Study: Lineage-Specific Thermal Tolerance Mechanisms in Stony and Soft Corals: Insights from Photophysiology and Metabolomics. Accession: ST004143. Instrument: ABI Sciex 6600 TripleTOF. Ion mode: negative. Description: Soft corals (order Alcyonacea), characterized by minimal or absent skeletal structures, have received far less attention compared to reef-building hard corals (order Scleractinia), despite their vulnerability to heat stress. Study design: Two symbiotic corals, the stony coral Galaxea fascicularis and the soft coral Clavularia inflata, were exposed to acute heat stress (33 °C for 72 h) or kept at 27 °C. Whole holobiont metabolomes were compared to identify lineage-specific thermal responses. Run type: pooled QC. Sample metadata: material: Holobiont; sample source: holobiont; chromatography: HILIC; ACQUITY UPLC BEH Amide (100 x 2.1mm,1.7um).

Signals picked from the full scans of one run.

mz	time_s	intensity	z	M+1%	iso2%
147.031	153	7.9e5	-	-	-
297.280	153	7.1e5	-	-	-
943.543	153	6.6e5	-	-	-
523.473	154	4.5e6	1	35	-
199.988	154	2.9e6	-	-	-
225.055	154	2.6e6	-	-	-
283.264	154	2.6e6	-	-	-
126.031	154	9.6e5	-	-	-
671.328	154	8.2e5	-	-	-
555.240	154	7.9e5	-	-	-
557.458	154	7.5e5	-	-	-
77.014	154	7.5e5	-	-	-
117.029	154	7.1e5	-	-	-
269.249	154	6.5e5	-	-	-
667.205	155	1.3e7	1	51	26
184.010	155	8.6e6	-	-	-
237.055	155	7.1e6	-	-	-
483.274	155	7.0e6	-	-	-
110.036	155	5.2e6	-	-	-
141.017	155	4.2e6	-	-	-
171.103	155	3.7e6	-	-	-
507.442	155	2.3e6	-	-	-
242.070	155	2.1e6	-	-	-
182.049	155	2.1e6	-	-	-
1000.563	155	1.9e6	1	65	-
493.426	155	1.8e6	1	42	-
155.083	155	1.3e6	-	-	-
650.190	155	1.3e6	-	-	-
174.993	155	1.1e6	-	-	-
276.205	155	9.6e5	-	-	-
141.031	155	9.2e5	-	-	-
957.557	155	1.4e7	-	-	-
481.257	155	1.1e7	1	26	-
254.070	155	9.7e6	-	-	-
509.458	155	6.7e6	1	40	-
194.050	155	6.0e6	-	-	-
330.083	155	4.3e6	-	-	-
495.442	155	3.7e6	1	39	-
312.073	155	3.4e6	-	-	-
128.072	155	2.3e6	-	-	-
129.056	155	2.1e6	-	-	-
983.574	155	1.7e6	1	69	-
268.083	155	1.7e6	-	-	-
197.022	155	1.4e6	-	-	-
222.041	155	1.0e6	-	-	-
224.093	155	1.0e6	-	-	-
479.411	155	9.8e5	-	-	-
681.349	155	9.1e5	-	-	-
398.139	155	8.8e5	-	-	-
1039.552	155	8.3e5	-	-	-
225.077	155	8.3e5	-	-	-
750.340	155	7.7e5	-	-	-
955.542	156	9.4e6	1	67	-
535.305	156	6.8e6	1	29	-
699.360	156	5.4e6	1	46	-
96.960	156	4.9e6	-	-	-
481.427	156	3.7e6	1	36	-
607.184	156	3.2e6	1	56	-
1015.564	156	2.2e6	1	67	-
467.411	156	1.1e6	-	-	-
96.020	156	1.0e6	-	-	-
107.044	156	8.0e5	-	-	-
79.030	157	1.3e7	-	-	-
124.991	157	6.7e6	-	-	-
1017.579	157	2.3e6	-	-	-
583.317	157	1.9e6	-	-	-
695.442	157	1.6e6	-	-	-
218.026	157	1.5e6	-	-	-
159.068	157	8.7e5	-	-	-
148.052	157	8.3e5	-	-	-
531.168	157	7.2e5	-	-	-
186.079	157	6.5e5	-	-	-
189.006	157	6.3e5	-	-	-
1019.549	157	7.7e6	1	72	71
176.981	157	3.4e6	-	-	-
232.023	157	2.9e6	-	-	-
457.113	157	2.8e6	-	-	-
507.320	157	2.2e6	-	-	-
110.169	157	1.7e6	-	-	-
194.956	157	1.1e6	-	-	-
364.079	157	8.6e5	-	-	-
230.026	158	8.1e6	-	-	-
92.928	158	7.0e6	-	-	-
1005.534	158	6.3e6	1	56	56
192.959	158	3.2e6	-	-	-
366.131	158	2.0e6	-	-	-
178.978	158	1.8e6	-	-	-
828.575	158	1.3e6	-	-	-
153.869	158	1.3e6	-	-	-
878.568	158	1.1e6	-	-	-
733.321	158	1.1e6	-	-	-
159.966	158	1.0e6	-	-	-
667.410	159	1.3e7	1	44	13
367.115	159	6.9e6	-	-	-
110.394	159	5.9e6	3	19	-
462.299	159	5.7e6	1	26	-
511.177	159	2.9e6	-	-	-
107.502	159	1.8e6	-	-	-
1051.483	159	1.8e6	-	-	-
830.584	159	1.4e6	1	47	-
98.976	159	1.2e6	-	-	-
188.057	159	1.0e6	-	-	-
210.088	159	7.3e5	-	-	-
126.970	159	9.4e6	-	-	-
94.925	159	7.8e6	-	-	-
110.170	159	4.8e6	-	-	-
110.505	159	3.6e6	-	-	-
549.227	159	2.9e6	-	-	-
687.338	159	2.3e6	1	40	46
263.031	159	2.2e6	-	-	-
107.279	159	2.0e6	-	-	-
168.914	159	2.0e6	-	-	-
521.289	159	1.7e6	-	-	-
492.163	159	1.7e6	-	-	-
1053.489	159	1.7e6	-	-	-
185.046	159	1.4e6	-	-	-
243.992	159	1.4e6	-	-	-
387.131	159	1.3e6	-	-	-
176.035	159	1.3e6	-	-	-
466.148	159	1.1e6	-	-	-
394.126	159	1.0e6	-	-	-
590.260	159	1.0e6	-	-	-
242.032	159	1.0e6	-	-	-
161.995	159	9.6e5	-	-	-
311.223	159	7.7e5	-	-	-
979.519	160	1.1e7	1	57	61
384.070	160	3.1e6	-	-	-
575.226	160	2.5e6	-	-	-
571.280	160	2.3e6	-	-	-
172.063	160	1.6e6	-	-	-
110.616	160	1.5e6	-	-	-
206.022	160	1.3e6	-	-	-
137.892	160	1.1e6	-	-	-
215.014	160	1.1e6	-	-	-
642.215	160	9.0e5	-	-	-
193.000	160	8.8e5	-	-	-
173.058	160	8.2e5	-	-	-
110.390	160	7.5e5	-	-	-
162.031	160	6.5e5	-	-	-
613.244	161	1.0e7	1	30	46
107.503	161	6.1e6	3	21	-
107.279	161	4.2e6	3	21	-
215.033	161	3.9e6	-	-	-
135.895	161	3.2e6	-	-	-
270.110	161	2.8e6	-	-	-
651.205	161	2.6e6	1	33	-
489.126	161	2.5e6	-	-	-
107.391	161	2.4e6	-	-	-
228.028	161	2.3e6	-	-	-
210.041	161	2.3e6	-	-	-
649.207	161	2.3e6	-	-	-
665.185	161	1.7e6	-	-	-
170.911	161	1.6e6	-	-	-
368.118	161	1.3e6	-	-	-
165.989	161	1.3e6	-	-	-
237.089	161	8.6e5	-	-	-
163.051	161	8.5e5	-	-	-
183.007	161	7.0e5	-	-	-
386.067	161	6.8e5	-	-	-
222.017	161	1.3e7	1	8	32
707.307	161	9.4e6	1	36	36
525.090	161	8.5e6	1	35	81
705.290	161	6.6e6	1	36	-
107.615	161	3.7e6	-	-	-
371.110	161	2.5e6	-	-	-
107.727	161	2.1e6	-	-	-
353.099	161	1.9e6	-	-	-
529.085	161	1.9e6	-	-	-
342.119	161	1.9e6	-	-	-
243.099	161	1.6e6	-	-	-
297.013	161	1.5e6	-	-	-
152.047	161	1.5e6	-	-	-
155.866	161	1.4e6	-	-	-
963.487	161	1.1e6	-	-	-
96.970	161	9.9e5	-	-	-
71.574	161	9.1e5	-	-	-
159.068	161	9.0e5	-	-	-
337.104	161	8.8e5	-	-	-
107.725	161	8.8e5	-	-	-
107.837	161	8.2e5	-	-	-
71.463	162	2.2e6	-	-	-
483.273	162	1.9e6	-	-	-
953.503	162	1.5e6	-	-	-
121.052	162	1.2e6	-	-	-
1008.517	162	1.0e6	-	-	-
202.036	162	9.8e5	-	-	-
71.685	162	9.0e5	-	-	-
1011.528	162	8.8e5	-	-	-
146.000	162	8.5e5	-	-	-
636.304	162	8.3e5	-	-	-
181.000	162	8.2e5	-	-	-
945.531	163	1.3e7	1	53	-
943.518	163	1.2e7	1	58	-
481.257	163	1.1e7	1	27	-
947.547	163	1.0e7	1	53	-
953.590	163	4.5e6	1	51	34
120.009	163	2.6e6	-	-	-
439.137	163	1.8e6	-	-	-
174.044	163	1.6e6	-	-	-
73.029	163	8.2e5	-	-	-
319.070	163	6.8e5	-	-	-
949.562	163	9.6e6	1	56	-
951.579	163	7.7e6	1	48	-
155.911	163	6.2e6	-	-	-
941.502	163	3.8e6	1	55	-
108.902	163	2.3e6	-	-	-
110.899	163	1.7e6	-	-	-
657.140	163	1.5e6	1	55	45
541.269	163	1.5e6	-	-	-
985.522	163	7.5e5	-	-	-
681.289	163	6.4e5	-	-	-
627.285	164	5.7e6	1	32	-
486.250	164	5.4e6	1	27	-
96.922	164	4.4e6	-	-	-
925.565	164	3.6e6	1	55	44
497.325	164	2.0e6	-	-	-
919.519	164	1.4e6	1	50	-
560.166	164	1.3e6	-	-	-
435.117	164	1.3e6	-	-	-
329.233	164	1.2e6	-	-	-
574.181	164	9.8e5	-	-	-
470.255	164	9.0e5	-	-	-
425.932	164	6.6e5	-	-	-
144.870	165	1.3e7	-	-	-
923.548	165	3.4e6	1	53	-
170.024	165	1.6e6	-	-	-
691.301	165	1.2e6	-	-	-
159.905	165	1.2e6	-	-	-
182.049	165	1.1e6	-	-	-
204.825	165	9.4e5	-	-	-
423.934	165	7.9e5	-	-	-
150.860	165	7.6e5	-	-	-
188.046	165	6.5e5	-	-	-
246.021	165	8.8e6	1	6	38
921.535	165	3.2e6	1	56	-
1023.510	165	1.9e6	1	61	-
483.309	165	1.2e6	-	-	-
265.058	165	8.9e5	-	-	-
135.044	165	8.0e5	-	-	-
401.157	166	2.9e6	-	-	-
355.115	166	1.8e6	-	-	-
583.317	166	1.7e6	-	-	-
495.080	166	1.5e6	-	-	-
497.077	166	1.3e6	-	-	-
340.115	166	9.2e5	-	-	-
899.549	166	9.2e5	-	-	-
493.272	166	8.5e5	-	-	-
323.089	166	8.1e5	-	-	-
981.498	166	7.4e5	-	-	-
897.534	166	6.3e5	-	-	-
124.991	166	1.4e7	-	-	-
146.867	166	1.3e7	-	-	-
148.864	166	4.9e6	-	-	-
505.300	166	3.5e6	1	26	-
1025.522	166	2.6e6	1	57	36
191.046	166	2.4e6	-	-	-
469.294	166	2.2e6	-	-	-
471.921	166	8.8e5	-	-	-
181.034	166	8.8e5	-	-	-
531.084	166	7.2e5	-	-	-
264.074	166	6.2e5	-	-	-
581.300	167	7.9e6	1	30	-
363.983	167	3.4e6	1	24	54
327.218	167	1.2e6	-	-	-
306.037	167	1.1e6	-	-	-
133.004	167	7.4e5	-	-	-
466.149	168	1.8e6	-	-	-
316.067	168	1.4e6	-	-	-
184.935	168	1.2e6	-	-	-
298.057	168	8.9e5	-	-	-
254.067	168	7.5e5	-	-	-
243.062	168	1.1e7	1	8	-
999.506	168	1.5e6	1	52	65
513.072	168	1.5e6	-	-	-
593.255	168	1.4e6	-	-	-
997.491	168	9.1e5	1	62	-
200.057	168	9.0e5	-	-	-
257.078	168	8.4e5	-	-	-
278.091	168	7.1e5	-	-	-
417.151	169	4.4e6	-	-	-
613.230	169	3.9e6	1	43	51
636.303	169	2.3e6	-	-	-
511.074	169	1.9e6	-	-	-
1009.525	169	1.7e6	1	53	-
651.205	169	1.5e6	-	-	-
650.210	169	9.3e5	-	-	-
281.162	169	7.4e5	-	-	-
981.346	169	6.8e5	-	-	-
167.837	169	6.4e5	-	-	-
577.269	170	1.6e6	-	-	-
1052.016	170	8.0e5	-	-	-
1054.012	170	7.0e5	-	-	-
197.808	170	1.2e7	-	-	-
553.269	170	2.8e6	-	-	-
126.987	170	7.7e5	-	-	-
265.145	170	6.8e5	-	-	-
195.811	171	9.9e6	-	-	-
199.805	171	5.8e6	-	-	-
120.009	171	5.0e6	-	-	-
166.051	171	2.6e6	-	-	-
673.171	171	2.6e6	1	43	43
182.937	171	2.1e6	-	-	-
80.917	171	6.4e5	-	-	-
194.046	172	6.6e6	-	-	-
716.177	172	1.5e6	1	54	49
527.253	172	9.9e6	1	27	-
97.029	172	5.2e6	-	-	-
270.110	172	3.4e6	-	-	-
243.099	172	2.9e6	-	-	-
159.030	173	1.3e7	1	8	-
91.030	173	9.3e6	-	-	-
678.414	173	8.2e6	1	44	35
628.422	173	7.1e6	1	41	-
453.333	173	6.7e6	1	24	-
171.008	173	4.2e6	-	-	-
186.041	173	4.1e6	-	-	-
241.031	173	3.8e6	1	18	-
204.051	173	2.7e6	-	-	-
84.009	173	2.4e6	-	-	-
136.028	173	1.8e6	-	-	-
409.311	173	1.5e6	-	-	-
173.005	173	1.4e6	-	-	-
945.512	173	8.5e5	-	-	-
720.301	173	7.6e5	-	-	-
658.172	174	6.1e6	1	49	54
177.040	174	5.4e6	-	-	-
213.017	174	2.6e6	-	-	-
219.081	174	1.0e6	-	-	-
258.098	174	9.5e5	-	-	-
325.202	174	8.8e5	-	-	-
507.217	174	6.2e5	-	-	-
696.665	174	6.2e5	-	-	-
197.808	174	1.5e7	-	-	-
195.811	174	1.2e7	-	-	-
180.030	174	9.4e6	-	-	-
199.805	174	7.1e6	-	-	-
486.250	174	5.3e6	-	-	-
120.009	174	4.7e6	-	-	-
360.039	174	4.4e6	-	-	-
308.089	174	2.9e6	-	-	-
301.104	174	2.3e6	-	-	-
294.073	174	1.4e6	-	-	-
249.028	174	1.4e6	-	-	-
498.991	174	1.1e6	-	-	-
182.049	174	1.1e6	-	-	-
392.110	174	1.0e6	-	-	-
840.003	174	9.7e5	-	-	-
449.133	174	8.6e5	-	-	-
195.041	174	8.5e5	-	-	-
189.067	174	8.2e5	-	-	-
240.088	174	7.2e5	-	-	-
78.919	174	6.6e5	-	-	-
329.483	175	1.3e6	-	-	-
722.318	175	9.9e5	-	-	-
202.036	176	1.1e6	-	-	-
1050.019	176	6.6e5	-	-	-
253.029	176	4.3e6	1	11	-
229.083	176	7.6e5	-	-	-
297.019	176	6.8e5	-	-	-
74.940	176	6.7e5	-	-	-
197.808	177	1.1e7	-	-	-
195.811	177	8.0e6	-	-	-
199.805	177	5.2e6	-	-	-
142.973	177	3.4e6	-	-	-
405.278	177	2.1e6	-	-	-
345.130	177	2.0e6	-	-	-
173.009	177	1.9e6	-	-	-
838.006	177	1.3e6	-	-	-
256.094	177	9.3e5	-	-	-
181.033	177	7.8e5	-	-	-
319.070	177	7.1e5	-	-	-
816.348	177	6.7e5	-	-	-
129.019	178	8.3e6	-	-	-
89.014	178	5.2e6	-	-	-
85.029	178	2.5e6	-	-	-
71.014	178	1.9e6	-	-	-
389.210	178	1.8e6	-	-	-
147.030	178	8.6e5	-	-	-
355.984	178	6.7e5	-	-	-
359.146	178	2.7e6	-	-	-
424.931	178	2.3e6	-	-	-
378.943	178	1.7e6	-	-	-
376.945	178	1.6e6	-	-	-
453.069	178	1.0e6	-	-	-
309.207	178	8.9e5	-	-	-
115.004	178	7.9e5	-	-	-
785.003	178	7.5e5	-	-	-
500.322	178	6.9e5	-	-	-
181.062	178	6.4e5	-	-	-
455.066	178	6.3e5	-	-	-
193.979	179	2.3e6	-	-	-
659.157	179	1.8e6	1	54	66
197.973	179	1.7e6	-	-	-
366.131	179	1.4e6	-	-	-
304.063	179	7.8e5	-	-	-
462.990	179	7.6e5	-	-	-
140.976	180	3.7e6	-	-	-
657.140	180	1.6e6	1	55	-
944.011	180	1.2e6	-	-	-
783.006	180	8.7e5	-	-	-
